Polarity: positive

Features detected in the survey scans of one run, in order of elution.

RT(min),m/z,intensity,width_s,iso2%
0.71,497.894,2.6e1,4,-
0.71,367.869,2.2e1,3,-
0.71,110.306,1.6e1,2,-
0.71,218.982,1.4e1,4,-
0.71,841.800,1.3e1,4,-
0.72,255.937,6.8e1,4,-
0.72,215.911,5.5e1,4,-
0.72,441.866,5.2e1,3,-
0.72,110.262,3.1e1,3,-
0.72,263.932,3.0e1,4,-
0.72,127.023,2.0e1,4,-
0.73,232.919,2.6e1,4,-
0.73,298.932,2.1e1,2,-
0.77,1166.470,6.0e1,4,-
0.77,1302.408,3.9e1,3,-
0.78,764.640,7.7e1,3,-
0.78,1016.529,7.2e1,3,-
0.78,596.727,6.5e1,3,-
0.78,527.756,5.5e1,3,-
0.78,210.880,5.0e1,2,-
0.78,1270.395,4.5e1,3,-
0.78,1099.498,3.9e1,3,-
0.79,1200.410,6.9e1,3,-
0.79,938.533,6.6e1,3,-
0.79,1046.479,6.1e1,3,-
0.79,770.600,5.5e1,2,-
0.79,1236.400,5.0e1,2,-
0.79,686.650,4.9e1,3,-
0.79,1225.426,4.1e1,3,-
0.79,1051.496,3.0e1,4,-
0.79,1072.477,4.8e1,4,-
0.79,1520.283,4.1e1,3,-
0.83,176.888,5.5e1,3,-
0.83,106.049,3.5e1,2,-
0.85,131.051,4.9e1,4,-
0.85,295.115,4.8e1,2,-
0.85,434.902,2.2e1,4,-
0.85,134.045,4.8e1,3,-
0.85,570.802,3.2e1,3,-
0.85,320.958,2.0e1,3,-
0.86,177.057,3.5e1,4,-
0.87,285.008,2.7e1,4,-
0.87,322.959,2.1e1,4,-
0.88,127.037,4.2e1,4,-
0.90,159.047,3.3e1,3,-
0.90,166.908,1.3e1,3,-
0.93,106.047,1.9e1,5,-
0.94,487.152,7.7e1,2,-
0.94,161.090,5.8e1,4,-
0.94,1189.382,4.2e1,2,-
0.94,204.085,3.7e1,4,-
0.94,189.035,3.6e1,5,-
0.94,133.055,3.0e1,5,-
0.94,1397.410,1.8e1,2,-
0.95,109.024,6.4e1,3,-
0.95,279.041,6.4e1,4,-
0.95,112.050,4.3e1,3,-
0.95,115.038,4.3e1,4,-
0.95,708.193,3.8e1,3,-
0.95,1227.338,3.5e1,3,-
0.95,143.030,2.1e1,5,-
0.96,360.146,6.8e1,4,-
0.96,514.114,5.4e1,3,-
0.96,696.702,4.3e1,3,-
0.96,1080.241,4.2e1,3,-
0.96,541.623,4.1e1,2,-
0.96,414.036,3.6e1,6,-
0.96,175.107,2.3e1,3,-
0.96,275.988,6.0e1,8,-
0.96,174.076,3.8e1,3,-
0.96,631.139,1.7e1,4,-
0.97,130.049,7.0e1,14,-
0.97,673.165,3.9e1,3,-
0.98,499.091,4.0e1,5,-
0.98,776.088,3.8e1,6,-
0.98,836.110,3.5e1,6,-
0.98,397.026,3.5e1,7,-
0.98,777.113,3.1e1,4,-
0.98,230.981,1.8e1,3,-
0.99,836.096,5.2e1,4,-
0.99,157.009,4.5e1,5,-
0.99,435.003,1.8e1,4,-
1.00,265.011,5.0e1,5,-
1.00,531.054,4.7e1,6,-
1.01,460.191,7.5e1,4,-
1.01,495.003,3.7e1,7,-
1.02,455.096,1.2e1,5,-
1.04,494.003,2.1e1,4,-
1.05,875.055,1.1e1,3,-
1.06,232.982,1.1e1,4,-
1.07,264.012,3.2e1,3,-
1.07,129.014,1.3e1,4,-
1.08,324.000,2.9e1,7,-
1.10,161.089,1.4e1,2,-
1.11,321.955,4.4e1,7,-
1.11,229.971,2.8e1,6,-
1.12,382.076,7.7e1,3,-
1.12,277.022,7.3e1,8,-
1.12,231.971,2.9e1,4,-
1.12,396.025,3.0e1,3,-
1.12,334.960,2.5e1,6,-
1.12,147.074,2.4e1,5,-
1.12,138.051,1.5e1,6,-
1.13,362.985,3.2e1,6,-
1.13,333.951,1.2e1,4,-
1.14,134.043,1.6e1,4,-
1.15,145.048,1.6e1,6,-
1.16,185.001,3.7e1,7,-
1.16,325.036,3.7e1,5,-
1.16,128.948,1.7e1,4,-
1.18,382.069,4.7e1,3,-
1.18,276.112,4.6e1,5,-
1.18,148.056,4.1e1,15,-
1.19,113.963,3.2e1,21,-
1.20,129.014,1.6e1,7,-
1.20,230.977,1.2e1,6,-
1.21,128.952,3.0e1,3,-
1.21,259.956,1.3e1,4,-
1.22,141.957,3.7e1,6,-
1.22,143.957,1.5e1,6,-
1.23,338.096,1.2e1,4,-
1.23,277.096,4.0e1,3,-
1.26,396.024,3.4e1,5,-
1.27,141.954,3.5e1,4,-
1.27,152.050,3.3e1,6,-
1.27,460.182,2.6e1,4,-
1.28,396.032,3.3e1,10,-
1.29,382.071,3.2e1,5,-
1.29,101.023,2.4e1,4,-
1.30,115.038,3.4e1,4,-
1.30,127.037,2.0e1,10,-
1.30,405.981,1.5e1,4,-
1.30,241.967,1.1e1,4,-
1.31,115.037,2.6e1,6,-
1.32,158.961,3.0e1,3,-
1.33,161.088,7.5e1,4,-
1.33,143.026,2.7e1,3,-
1.33,147.076,1.4e1,6,-
1.34,141.956,4.7e1,11,-
1.34,189.034,3.1e1,10,-
1.34,124.039,2.0e1,4,-
1.35,129.016,1.2e1,5,-
1.36,130.965,2.5e1,16,-
1.36,261.056,1.8e1,5,-
1.37,158.958,3.5e1,5,-
1.37,463.988,1.8e1,4,-
1.38,381.078,6.9e1,5,-
1.38,141.012,1.9e1,5,-
1.38,123.006,1.3e1,3,-
1.39,465.968,1.9e1,3,-
1.40,191.020,1.5e1,3,-
1.40,157.013,2.3e1,4,-
1.41,277.023,3.0e1,5,-
1.41,263.009,2.4e1,4,-
1.42,322.079,3.0e1,6,-
1.42,104.050,2.9e1,5,-
1.43,104.054,4.0e1,5,-
1.43,130.048,2.0e1,4,-
1.45,308.081,3.5e1,3,-
1.46,104.103,2.0e1,9,-
1.49,405.974,5.8e1,3,-
1.49,228.043,4.1e1,5,-
1.49,148.057,2.0e1,5,-
1.50,175.018,7.0e1,5,-
1.50,445.964,1.7e1,5,-
1.50,448.973,1.5e1,5,-
1.50,231.099,1.1e1,4,-
1.51,147.027,7.5e1,3,-
1.51,409.007,4.5e1,4,-
1.51,201.952,3.8e1,5,-
1.51,189.116,3.6e1,4,-
1.51,682.897,1.9e1,3,-
1.51,215.012,7.7e1,4,-
1.51,391.967,3.4e1,5,-
1.51,187.103,2.8e1,3,-
1.51,588.051,1.5e1,4,-
1.51,147.072,1.2e1,5,-
1.52,263.953,3.1e1,6,-
1.52,643.155,1.6e1,4,-
1.53,229.150,5.3e1,5,-
1.54,346.124,2.1e1,5,-
1.54,189.032,2.0e1,8,-
1.56,188.089,1.5e1,3,-
1.57,158.958,3.7e1,3,-
1.57,130.964,2.9e1,14,-
1.57,332.129,1.9e1,5,-
1.57,157.998,1.1e1,5,-
1.58,256.128,2.4e1,6,-
1.60,114.973,1.2e1,4,-
1.62,130.048,4.2e1,6,-
1.62,114.068,1.2e1,4,-
1.64,163.097,1.2e1,5,-
1.64,211.956,1.1e1,4,-
1.65,128.948,3.0e1,9,-
1.67,322.570,1.5e1,5,-
1.67,147.039,1.7e1,6,-
1.67,111.014,1.1e1,3,-
1.68,124.045,3.0e1,5,-
1.69,643.154,2.3e1,5,-
1.72,141.957,6.1e1,17,-
